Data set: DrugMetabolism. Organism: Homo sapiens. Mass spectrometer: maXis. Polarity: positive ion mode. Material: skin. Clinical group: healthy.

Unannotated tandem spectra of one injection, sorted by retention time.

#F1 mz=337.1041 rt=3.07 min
- S (30-100%): 337.1047
- M (5-30%): 335.1826
- W (0-5%): 306.1521 317.0884 335.1392 136.0695 315.1229 183.0329 284.2798 226.1042 335.2171 300.0987 238.1143 151.0624

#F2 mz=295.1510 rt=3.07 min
- S (30-100%): 295.1535
- M (5-30%): 293.1720 257.1849 267.0484 230.0300 230.0483 183.1351 160.9559 277.1346 151.0693 127.0673
- W (0-5%): 197.0123 247.1085 204.0554

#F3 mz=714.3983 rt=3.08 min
- S (30-100%): 714.4028
- M (5-30%): 712.4229 649.3914 525.2812 711.9145 382.1805 711.2115 366.1641 601.1692 287.0731 566.5456 439.2487 664.9128 371.1002

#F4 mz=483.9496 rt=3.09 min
- S (30-100%): 133.0841 188.1026 481.9213 481.2799 144.0739 482.2880 481.2432 482.2555 89.0543 166.0874 221.1393 146.0925 177.1186 123.0422

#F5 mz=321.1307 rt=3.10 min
- S (30-100%): 321.1306
- M (5-30%): 319.1172 207.0975 211.0343 214.1617 261.0720 207.0616 244.1082 197.0840 245.0797 187.1125 191.0983 275.0985 277.1822

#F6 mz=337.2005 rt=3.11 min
- S (30-100%): 337.2008 335.1866
- M (5-30%): 335.1433 300.1985 109.0947 181.0869 195.1011 242.0745 190.0235 294.0783
- W (0-5%): 153.0984 293.0914 295.0511 317.2043

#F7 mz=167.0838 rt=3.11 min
- S (30-100%): 167.0833
- M (5-30%): 165.0694 143.9934
- W (0-5%): 164.0765 152.0567 86.9732 109.0614 121.0729 152.0344 138.9848 150.1319 126.0328 130.9967 157.0450

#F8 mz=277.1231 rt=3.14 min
- S (30-100%): 277.1247
- M (5-30%): 259.1112 213.9233 250.0927 231.1143 243.1792 109.1003 193.0162 249.0883 251.0982 232.1288 249.1057 109.0139 147.1209

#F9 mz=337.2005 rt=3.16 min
- S (30-100%): 337.2000
- M (5-30%): 335.1795
- W (0-5%): 335.1381 335.2187 125.0890 234.0078 85.0984 241.1260 127.0756 287.3551 167.0652 318.1116 153.0888 222.0790

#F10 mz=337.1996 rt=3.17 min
- S (30-100%): 337.2000
- M (5-30%): 335.1841
- W (0-5%): 125.0934 265.1359 183.1014 219.1013 265.1634 335.1150 140.0139 208.0890 261.0581 318.1599 165.0855 238.1061

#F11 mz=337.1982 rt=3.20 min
- S (30-100%): 337.1982
- M (5-30%): 335.1850
- W (0-5%): 143.0715 224.0941 277.1413 299.1532 265.0143 225.1574 227.1005 230.1103 257.0862 279.1642 255.0958 149.0573

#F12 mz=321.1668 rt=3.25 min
- S (30-100%): 321.1666
- M (5-30%): 319.1483 203.0665 319.1842 261.1062 245.0800 251.1194 200.1307 287.1452
- W (0-5%): 239.0553 163.1473 234.1219 277.1608 182.0840

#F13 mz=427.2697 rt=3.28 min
- S (30-100%): 427.2670
- M (5-30%): 425.2546 425.2232 199.0879 211.0598 351.2148 347.1293 395.2504 369.0987 349.2266 396.2126 95.0764 163.1073 124.0794

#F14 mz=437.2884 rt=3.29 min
- S (30-100%): 437.2863 435.2359
- W (0-5%): 193.1233 381.1383 217.0771 249.1015 279.1498 266.9901 207.0499 361.1361 232.0230 347.1862 319.1939 217.1412

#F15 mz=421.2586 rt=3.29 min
- S (30-100%): 421.2532 419.2437
- M (5-30%): 305.1377 403.2715 419.1483 139.1113 401.2529 365.1490 265.1396 287.0747 141.0965 211.0945 344.0667
- W (0-5%): 149.0524

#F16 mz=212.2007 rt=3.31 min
- S (30-100%): 149.0570 135.1141 175.1472
- M (5-30%): 105.0305 193.1560 99.0411 141.0877 212.1994 133.0962 124.1208 119.0862 136.1207 165.0873 193.1170

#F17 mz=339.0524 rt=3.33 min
- S (30-100%): 337.1053 253.0140
- M (5-30%): 311.0550 337.1974 298.0110 239.9668 210.9857 167.0698 254.0130 321.1791 209.0873 254.1175 210.0777 260.1367

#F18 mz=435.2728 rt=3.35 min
- S (30-100%): 435.2716
- M (5-30%): 433.2220 319.1493 354.0629 397.1501 287.0775
- W (0-5%): 277.1264 413.0847 339.1086 401.2196 377.2261 142.0948 191.0690 321.0936

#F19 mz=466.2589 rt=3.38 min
- S (30-100%): 466.2619
- M (5-30%): 304.1659 182.9718 464.2728 369.1970 387.2036 463.2633 463.2361 294.1527 261.1103 277.2187 311.0552 286.1529 165.1302

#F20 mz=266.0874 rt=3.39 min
- S (30-100%): 105.0294 253.0186 163.0739
- M (5-30%): 200.9827 182.9704 266.0857 212.9834 164.0818 235.0043 215.0307 245.0450 249.1510 127.1059 155.1080

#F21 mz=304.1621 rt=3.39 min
- S (30-100%): 295.1595 286.1530 269.1075 233.0967 245.1086 229.0784 83.0780 197.0121 175.0937 230.1003 107.0827 84.0866 241.0193 160.9889

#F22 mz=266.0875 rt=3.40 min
- S (30-100%): 105.0302 163.0746
- M (5-30%): 155.1051 182.9733 253.0182 249.1524 106.0327 266.0899 212.9812 245.0482 91.0516 139.1111 164.0765 243.0925

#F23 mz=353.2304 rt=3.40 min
- S (30-100%): 353.2303
- M (5-30%): 351.2153
- W (0-5%): 351.1694 233.1231 105.0269 187.1096 245.0730 333.2049 230.0765 191.1437 231.2262 277.1370 194.1029 249.2307

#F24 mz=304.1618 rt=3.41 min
- S (30-100%): 258.1024 247.0800 284.0591 229.0735 149.0572 219.0915 105.0284 81.0639 157.0517 304.1589 282.0707 228.1005 135.1144 302.0667

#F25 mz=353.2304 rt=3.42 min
- S (30-100%): 353.2322 351.2134
- M (5-30%): 253.0165
- W (0-5%): 235.1320 330.0643 262.2175 223.1293 331.0614 231.9757 302.0813 231.1248 311.0486 137.0903 250.1161

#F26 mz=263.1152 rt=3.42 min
- S (30-100%): 261.1098 263.1154

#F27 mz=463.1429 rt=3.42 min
- S (30-100%): 311.0585 253.0154
- M (5-30%): 235.0048 461.2715 293.0296 382.0761 463.1378 261.1312 289.9812 295.0463 312.0643 182.9729 125.0909 323.1415

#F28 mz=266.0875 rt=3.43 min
- S (30-100%): 253.0160 163.0739 105.0303
- M (5-30%): 254.0168 117.0883 207.0328 235.0052 266.0871 182.9718 212.9816 200.9819 194.9723 81.0300 209.0269

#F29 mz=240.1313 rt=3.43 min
- S (30-100%): 163.0735
- M (5-30%): 105.0299 164.0763 117.0878

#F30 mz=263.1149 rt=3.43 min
- S (30-100%): 261.1094 263.1153
- M (5-30%): 253.0126 105.0295

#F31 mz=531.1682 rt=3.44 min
- S (30-100%): 311.0576 253.0158
- M (5-30%): 531.1673 163.0745 312.0606 261.1089 293.0459 258.1038 316.0002 235.0033
- W (0-5%): 486.1288 414.0714

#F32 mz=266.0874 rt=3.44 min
- S (30-100%): 253.0158 105.0297
- M (5-30%): 163.0723 200.9843 212.9845 235.0050 254.0143 164.0715 117.0915 182.9714 247.0586 194.9712 180.9822 233.0078

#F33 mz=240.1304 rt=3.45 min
- S (30-100%): 163.0735
- M (5-30%): 105.0295 164.0770 117.0874

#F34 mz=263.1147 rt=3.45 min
- S (30-100%): 261.1113
- M (5-30%): 263.1146

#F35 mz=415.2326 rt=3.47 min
- S (30-100%): 415.2362 149.0582
- M (5-30%): 227.1248 189.1100 153.0897 150.0569 175.1116 135.0778 171.1026 307.1192 157.0996 281.0317 317.2133 413.1669

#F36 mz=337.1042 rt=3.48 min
- S (30-100%): 337.1067
- M (5-30%): 335.1857 335.2187
- W (0-5%): 311.0529 294.0674 271.0156 319.1035 105.0288 209.1306 318.6674 129.0659 251.1311 278.1136 129.0505

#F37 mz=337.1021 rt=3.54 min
- S (30-100%): 337.1046
- M (5-30%): 335.2173 335.1882 331.1610
- W (0-5%): 254.0066 174.1364 251.1633 111.9681 173.1355 197.1266 185.0265 237.1073 127.0922 196.9919

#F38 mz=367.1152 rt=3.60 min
- S (30-100%): 367.1156 365.1355
- M (5-30%): 365.1905 365.2302 262.1009 196.9999 147.1149 149.0584 348.2323 179.0991 255.0816 307.0273 137.0899 277.1685

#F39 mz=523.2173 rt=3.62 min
- S (30-100%): 523.2192 521.3447 521.3056
- M (5-30%): 463.1872 520.2997 521.2390 133.0820 359.6659 282.1727 385.1362 137.0946 505.3051 383.1580 167.1076

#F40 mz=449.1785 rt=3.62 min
- S (30-100%): 449.1787
- M (5-30%): 447.2712 447.2382 429.2535
- W (0-5%): 133.0642 411.2317 333.1012 447.2028 349.1957 291.1719 430.2546 351.1761 351.2162 193.1180

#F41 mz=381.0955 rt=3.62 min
- S (30-100%): 381.0997
- M (5-30%): 233.0790 361.2770 257.0713 379.2035 267.1850 209.1592 259.1700 135.1152 139.1080 164.1289 197.0094 133.0956 277.2181

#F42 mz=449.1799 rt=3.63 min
- S (30-100%): 449.1795
- M (5-30%): 447.2671
- W (0-5%): 333.0945 447.2360 351.2151 276.2012 245.1313 241.1556 233.0805 205.0867 227.1261 234.0798 191.1022 399.8336

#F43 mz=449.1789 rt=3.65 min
- S (30-100%): 449.1785
- M (5-30%): 447.2347 447.2724 229.0636
- W (0-5%): 333.0938 355.1384 430.2508 446.9791 387.1666 229.0867 243.1008 285.1930 446.4453 173.0754

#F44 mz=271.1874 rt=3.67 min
- S (30-100%): 271.1896
- M (5-30%): 145.0158 109.0620 243.0573 213.1340 154.0710 238.1221 149.0661 172.0380 212.1039 239.1020 236.1153 186.9998 227.1081

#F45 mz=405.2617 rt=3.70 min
- S (30-100%): 405.2622 403.2457
- M (5-30%): 403.2060 147.1179 149.0550 371.1875 164.9842 305.2429 367.1205 187.9971 261.0469 283.6863 135.0749 239.1187

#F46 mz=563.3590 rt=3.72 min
- S (30-100%): 563.3539 561.3377
- M (5-30%): 227.1233 545.3314 195.0958 449.2773 281.1331 507.3127
- W (0-5%): 202.1246 449.2541 451.1549 389.2376 447.2603 132.0855

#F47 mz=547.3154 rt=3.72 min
- S (30-100%): 337.1047 545.3505 547.3126 545.2725 387.2056 261.1108 283.0222 401.2170 435.2137 529.2997 191.1137 227.1281 335.1709 165.0904

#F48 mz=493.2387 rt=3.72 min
- S (30-100%): 493.2394
- M (5-30%): 491.2617 491.3211 490.3414 475.1754 143.0999
- W (0-5%): 121.0964 293.1718 477.3285 490.3055 169.1272 291.1854 327.0568 344.1667

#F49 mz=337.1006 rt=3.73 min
- S (30-100%): 337.1042
- M (5-30%): 335.1839 335.2195
- W (0-5%): 289.1620 319.2165 211.0739 316.1413 171.1130 231.0211 290.0686 300.1239 317.2231 314.8569 189.0449

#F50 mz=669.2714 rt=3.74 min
- S (30-100%): 669.2722
- M (5-30%): 353.1009 337.1059 609.2557 610.2586 667.3543
- W (0-5%): 549.2361 338.1140 337.2017 227.1410 667.4220 354.1041 133.0826 381.1026

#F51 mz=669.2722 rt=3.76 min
- S (30-100%): 669.2730
- M (5-30%): 609.2612 610.2568 549.2261
- W (0-5%): 337.1080 666.4503 667.3748 227.1417 309.1562 353.1004 429.1887 550.2327 514.0621 665.4313

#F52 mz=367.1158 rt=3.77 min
- S (30-100%): 365.1381 367.1207 365.2324
- M (5-30%): 365.1960 233.0784 251.1279 184.9998 307.1568 307.0397 221.1297 332.2011 235.0527 249.1473 191.1303

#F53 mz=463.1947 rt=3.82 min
- S (30-100%): 463.1960
- M (5-30%): 461.2585 461.2873 280.2609 460.2724 460.3218 163.1141
- W (0-5%): 461.2213 461.3344 218.0866 123.0386 281.1735 347.1311 453.9197

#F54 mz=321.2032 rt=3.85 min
- S (30-100%): 321.2045 319.2230 319.1893
- M (5-30%): 276.1950 237.1526 250.0789 165.0939 180.1812 289.9821 263.1628
- W (0-5%): 240.0295 283.1743 304.1298 277.0676

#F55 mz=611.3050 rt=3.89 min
- S (30-100%): 611.3091
- M (5-30%): 609.3638 609.3240 169.0847 223.1315 609.2787 608.3731 436.2901 549.2280 575.3621 227.1223 608.4180 437.1893 609.2503

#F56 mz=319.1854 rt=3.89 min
- S (30-100%): 319.1884
- M (5-30%): 263.2361 311.0995 281.2647 232.1524 260.0627 167.0936 263.8403 271.1395 317.1453 81.0641 218.0827 231.0670 271.2327

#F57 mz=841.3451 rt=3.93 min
- S (30-100%): 841.3454
- M (5-30%): 781.3303 721.3029
- W (0-5%): 782.3315 661.2811 722.3046 601.2629 303.1715 339.1923 783.3318 421.1968 279.1785 752.9661 237.1393

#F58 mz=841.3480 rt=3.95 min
- S (30-100%): 841.3466
- M (5-30%): 781.3288 721.2953 782.3242
- W (0-5%): 783.3296 481.2195 279.1721 839.3098 339.1905 837.4509 661.2405 722.3034 638.6443 601.2543

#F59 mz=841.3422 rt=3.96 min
- S (30-100%): 841.3453
- M (5-30%): 781.3298 782.3333
- W (0-5%): 721.2986 662.2867 622.0242 722.2980 435.2477 181.0996 661.2770 762.0643 788.1904 782.3915 838.4420

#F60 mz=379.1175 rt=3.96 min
- S (30-100%): 379.1139 377.2299
- M (5-30%): 245.1599 343.1237 356.0986 369.1086 153.0316 175.1454 266.9631 366.1973 377.1577 134.1058 236.2079 352.1902

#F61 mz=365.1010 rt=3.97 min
- S (30-100%): 365.1000
- M (5-30%): 363.2125 167.0716 337.0283 193.1553 211.0920 175.1497 217.0485 351.1941 149.0586 293.2096 329.1624 127.0686 184.0709

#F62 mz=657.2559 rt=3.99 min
- S (30-100%): 469.1553 657.2556 227.1304
- M (5-30%): 470.1685 413.1225 261.0498 243.0276 453.2431 359.1903 245.1326 603.6876 414.1528 109.0948 228.1327

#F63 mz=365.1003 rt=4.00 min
- S (30-100%): 365.1005
- W (0-5%): 180.9876 211.0921 363.2116 237.0474 193.0883 293.0446 293.1292 345.1664 363.1794 145.0879 266.9397 107.0444 286.0850

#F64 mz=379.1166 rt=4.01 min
- S (30-100%): 379.1132 377.2247
- M (5-30%): 149.0529 377.1843 107.0771 133.9675 348.1369 359.2502 370.2137 209.1163 255.0515 253.0167 257.9888 193.0823

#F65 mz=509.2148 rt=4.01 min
- S (30-100%): 509.2173
- M (5-30%): 507.2989 163.0773 507.2597 506.2737 111.1103 473.3607 283.0263 119.0844 125.1119 153.0989 191.1488 506.8109 266.1968

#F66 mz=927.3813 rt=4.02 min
- S (30-100%): 927.3829
- M (5-30%): 867.3599 868.3719 807.3429
- W (0-5%): 869.3681 437.1987 867.4233 748.3313 516.3320 305.1948 365.2150 925.6149 470.2687 550.6346

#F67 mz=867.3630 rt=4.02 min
- S (30-100%): 867.3594
- M (5-30%): 807.3465 454.1656 371.3299 453.1730 865.4678 865.5264 487.0609 268.2641 807.2768
- W (0-5%): 437.2462 451.2268 808.3524 567.2649

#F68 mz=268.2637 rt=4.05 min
- S (30-100%): 268.2619
- M (5-30%): 224.9845 83.0841 245.0493 252.0703 110.1033 125.1278 165.1280 164.1178
- W (0-5%): 225.1551 251.1588 125.0935 155.0658 105.0259

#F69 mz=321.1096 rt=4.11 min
- S (30-100%): 321.1082
- M (5-30%): 319.1878 319.1537 313.0953 125.0918 117.0181 271.0836 128.9605 194.9666 237.8656 257.0152 195.0744 279.0993 190.0425

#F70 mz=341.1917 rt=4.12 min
- S (30-100%): 341.1947 339.2524
- M (5-30%): 339.1802 163.0682 81.0650 151.1081 204.0665 150.0862 217.0907 125.0592 173.1368 197.1302 181.1216 127.0744

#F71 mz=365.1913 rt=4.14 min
- S (30-100%): 363.1147 363.2141 341.1369 363.1800 237.1127 127.1383 121.0968 322.0052 357.2009 143.1030 301.2183
- M (5-30%): 125.0900 245.0494 359.1494

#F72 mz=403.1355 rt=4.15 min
- S (30-100%): 211.9299 229.9407 300.1606 380.1191 259.1348 277.1469 113.9594 375.1137 131.9707 193.9233 398.1299
- M (5-30%): 401.2323 357.1053 362.1094

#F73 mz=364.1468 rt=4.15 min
- S (30-100%): 341.1275 131.9708 249.1450 359.1439 258.1159 329.1543 229.9406 101.0558 193.9067 350.6909 163.1087 211.9293 216.0197 347.3127

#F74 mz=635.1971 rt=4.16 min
- S (30-100%): 635.1973 283.0276
- M (5-30%): 149.0577 555.2404 369.0410 387.0534 556.2464 265.0157 343.0266 239.0002 321.1109 633.2014 337.1061 284.0285

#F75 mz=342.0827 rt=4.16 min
- S (30-100%): 149.0570 283.0258 105.0297
- M (5-30%): 265.0156 238.9993 342.0839 284.0286 150.0606 106.0336 285.0291 182.9744 220.9889
- W (0-5%): 281.0327 212.9819

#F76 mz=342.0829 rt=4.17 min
- S (30-100%): 149.0578 283.0264 105.0298
- M (5-30%): 342.0835 265.0161 238.9999 284.0295 150.0604 106.0329 281.0317 285.0280
- W (0-5%): 212.9828

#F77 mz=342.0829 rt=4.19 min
- S (30-100%): 149.0575 283.0262 105.0297
- M (5-30%): 342.0829 265.0150 238.9997 284.0302 150.0609 281.0310 106.0332
- W (0-5%): 220.9885 285.0277

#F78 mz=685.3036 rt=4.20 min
- S (30-100%): 389.1991 371.1884 685.3004
- M (5-30%): 390.2019 391.1995 372.1938 353.1775 369.1773 387.1976

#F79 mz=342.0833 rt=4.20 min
- S (30-100%): 149.0574 105.0294 283.0269
- M (5-30%): 342.0829 265.0153 284.0293 238.9984 150.0621 106.0329 285.0290 281.0302

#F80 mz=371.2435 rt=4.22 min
- S (30-100%): 371.2451
- M (5-30%): 149.0578 127.1119 268.2661 301.0939 140.9991 255.0927 361.1916 232.0649 227.1275 319.1115 322.1536 107.0829 149.1356

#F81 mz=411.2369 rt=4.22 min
- S (30-100%): 411.2385
- M (5-30%): 149.0547 389.1990 409.2931 283.0327 371.1929 387.1871 393.2064 275.1171 374.1687 245.0499 386.1618 390.2023 290.6814

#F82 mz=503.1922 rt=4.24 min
- S (30-100%): 149.0573
- M (5-30%): 193.0839 293.1036 150.0619 337.1268 501.3244 194.0894 501.2611 105.0359 500.3094
- W (0-5%): 294.1054 163.0753

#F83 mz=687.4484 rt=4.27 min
- S (30-100%): 389.2000 687.4486 371.1880
- M (5-30%): 390.1982 353.1010 685.4202 685.3161 354.1045 372.1948 391.2064 353.1809 387.0750
- W (0-5%): 373.2292 133.0841

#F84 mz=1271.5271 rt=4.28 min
- S (30-100%): 1271.5309
- W (0-5%): 1211.4993 1212.5262 1151.4611 1032.4585 1213.5165 1152.4774 313.0991 972.4155 657.3373 1211.4248 1267.5536 576.2119 1031.4498

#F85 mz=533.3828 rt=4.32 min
- S (30-100%): 533.3812 531.3646
- M (5-30%): 530.3541 337.1056
- W (0-5%): 531.2885 125.0927 376.2153 391.1711 171.1010 279.1972 515.2983 365.1539 445.2248 530.8178

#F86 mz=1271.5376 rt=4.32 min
- S (30-100%): 1271.5273
- M (5-30%): 1211.5017
- W (0-5%): 1031.4536 1091.4948 1212.5032 547.3030 968.7148 442.1591 1183.7134 615.3105 1269.4812 260.1147 644.7590 402.2384

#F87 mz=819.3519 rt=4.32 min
- S (30-100%): 819.3573 759.3328
- M (5-30%): 337.1045 243.1515 255.1621 105.0623 817.4999 817.3235 507.3027 165.0899 312.1732 803.4650 264.1767 407.1479

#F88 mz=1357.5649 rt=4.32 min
- S (30-100%): 1357.5675
- M (5-30%): 1297.5430
- W (0-5%): 1237.5172 1238.5234 1298.5360 199.1064 1354.6271 644.7668 527.0372 109.0616 1063.1833 476.0544 835.4624 1315.2168

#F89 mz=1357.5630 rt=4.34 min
- S (30-100%): 1357.5660
- M (5-30%): 1297.5583 1298.5391
- W (0-5%): 1237.4716 1237.5356 1177.5260 167.0795 1238.5127 1196.7484 1299.5585 676.3609 1178.5267 1011.5233 1239.5472

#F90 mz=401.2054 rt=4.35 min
- S (30-100%): 401.2047 115.9571
- M (5-30%): 356.9966 335.9973 367.0029 377.0052 345.1475 172.9852 295.9830 381.3129 327.1616 360.3116 296.1605 307.6844

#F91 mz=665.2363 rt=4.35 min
- S (30-100%): 351.1205 337.1003
- M (5-30%): 352.1242 338.1108
